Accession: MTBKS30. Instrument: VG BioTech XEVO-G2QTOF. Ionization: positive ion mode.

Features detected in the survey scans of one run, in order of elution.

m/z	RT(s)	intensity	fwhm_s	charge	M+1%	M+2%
234.950	785	2.6e2	4	-	-	-
219.933	785	2.0e2	4	-	-	-
242.981	785	1.6e2	10	-	-	-
187.958	785	1.4e2	9	-	-	-
109.021	785	2.7e2	9	-	-	-
140.995	785	1.9e2	14	-	-	-
149.986	785	1.7e2	8	-	-	-
170.467	785	1.6e2	3	-	-	-
137.960	785	1.3e2	12	-	-	-
241.880	786	2.8e2	4	-	-	-
186.978	786	2.7e2	11	-	-	-
183.985	786	2.2e2	12	-	-	-
147.967	786	2.0e2	4	-	-	-
137.983	787	1.6e2	10	-	-	-
303.880	787	1.5e2	3	-	-	-
145.953	787	1.2e2	5	-	-	-
180.993	787	1.2e2	5	-	-	-
154.966	787	3.3e2	11	-	-	-
117.934	787	1.8e2	4	-	-	-
200.994	787	1.6e2	5	-	-	-
275.887	787	1.4e2	4	-	-	-
114.972	789	2.1e2	13	-	-	-
142.955	789	1.1e2	8	-	-	-
97.972	790	2.2e2	6	-	-	-
138.478	790	1.2e2	5	-	-	-
258.882	790	2.4e2	8	-	-	-
111.982	790	1.5e2	8	-	-	-
125.962	790	1.1e2	11	-	-	-
142.960	791	3.0e2	13	-	-	-
183.988	791	2.1e2	4	-	-	-
96.958	791	1.6e2	5	-	-	-
112.956	791	1.4e2	13	-	-	-
140.949	792	1.4e2	6	-	-	-
147.969	792	1.2e2	9	-	-	-
193.929	792	1.7e2	8	-	-	-
158.000	792	1.4e2	6	-	-	-
141.982	792	1.2e2	10	-	-	-
163.943	792	1.1e2	3	-	-	-
180.988	793	1.9e2	5	-	-	-
131.967	793	1.2e2	5	-	-	-
